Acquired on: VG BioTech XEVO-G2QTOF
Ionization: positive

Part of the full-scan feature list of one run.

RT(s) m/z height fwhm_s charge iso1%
521 130.052 1.4e2 3 - -
521 437.267 5.0e2 7 - -
521 472.301 2.0e2 3 - -
521 140.993 1.3e2 2 - -
521 90.503 3.5e2 1 - -
522 130.048 2.3e2 4 - -
522 156.991 1.7e2 5 - -
523 519.319 6.0e2 2 - -
523 223.990 1.5e2 1 - -
523 251.137 1.4e2 3 - -
523 504.302 1.3e2 6 - -
523 169.977 1.2e2 4 - -
523 140.991 1.2e2 3 - -
524 279.227 2.4e2 3 - -
524 186.986 1.5e2 4 - -
524 500.344 1.3e2 3 - -
524 283.169 1.6e2 3 - -
524 147.929 1.3e2 4 - -
524 494.323 4.7e2 2 1 29
524 112.518 2.8e2 5 - -
524 160.095 1.5e2 2 - -
525 142.123 1.5e2 3 - -
525 156.987 1.5e2 1 - -
525 297.244 1.9e2 4 - -
525 131.533 1.7e2 7 - -
525 139.984 2.7e2 4 - -
525 130.966 1.6e2 4 - -
525 523.280 1.3e2 1 - -
525 472.294 1.3e2 3 - -
525 469.262 2.6e2 4 - -
525 130.050 2.2e2 5 - -
525 500.336 2.1e2 4 1 52
525 281.247 2.1e2 6 - -
525 101.073 1.3e2 2 - -
525 149.931 1.3e2 3 - -
526 415.269 1.4e2 3 - -
526 188.959 1.3e2 4 - -
526 455.279 5.1e2 5 - -
526 163.039 2.4e2 3 - -
526 251.200 1.7e2 5 - -
526 493.228 1.3e2 3 - -
527 455.268 2.8e2 4 - -
527 437.264 2.7e2 2 - -
527 456.289 1.8e2 2 - -
527 493.239 1.5e2 4 - -
528 224.164 2.4e2 7 - -
528 438.275 1.8e2 4 - -
528 141.984 1.6e2 5 - -
528 419.255 1.5e2 4 - -
528 153.127 1.3e2 4 - -
528 382.195 3.6e2 4 - -
528 176.090 2.5e2 5 - -
528 472.311 1.5e2 4 - -
528 527.254 3.3e2 2 - -
528 327.251 3.1e2 4 - -
528 309.241 2.7e2 4 - -
528 223.985 2.3e2 4 - -
528 335.198 1.6e2 2 - -
529 169.086 4.0e2 6 - -
529 186.982 2.3e2 2 - -
529 91.505 2.2e2 4 - -
529 275.203 1.4e2 3 - -
529 235.207 4.9e2 3 - -
529 382.694 3.3e2 4 - -
529 110.019 2.3e2 5 - -
529 148.058 2.0e2 5 - -
529 267.170 1.6e2 2 - -
529 381.081 1.2e2 5 - -
529 471.297 1.4e2 4 - -
529 532.330 1.8e2 5 - -
529 142.125 1.5e2 2 - -
529 227.202 1.2e2 2 - -
530 267.173 2.4e2 2 - -
530 158.965 1.5e2 3 - -
530 217.196 1.8e2 5 - -
530 435.253 1.6e2 3 - -
530 114.015 1.4e2 2 - -
530 94.044 1.4e2 5 - -
530 130.050 1.8e2 1 - -
530 451.246 2.8e2 1 - -
530 165.984 1.2e2 1 - -
531 140.993 1.8e2 3 - -
531 327.258 1.6e2 1 - -
531 295.227 1.6e2 2 - -
531 90.506 3.2e2 4 - -
532 186.978 1.6e2 3 - -
532 382.187 1.8e2 1 - -
532 525.210 1.3e2 2 - -
532 451.231 1.4e2 2 - -
533 156.992 1.8e2 1 - -
533 281.251 1.5e2 2 - -
533 279.233 2.8e2 3 - -
533 113.015 2.6e2 2 - -
533 141.982 2.2e2 6 - -
533 190.957 1.8e2 2 - -
533 163.037 1.5e2 2 - -
534 142.122 2.2e2 8 - -
534 224.168 1.6e2 3 - -
534 91.501 1.4e2 4 - -
534 130.007 1.2e2 1 - -
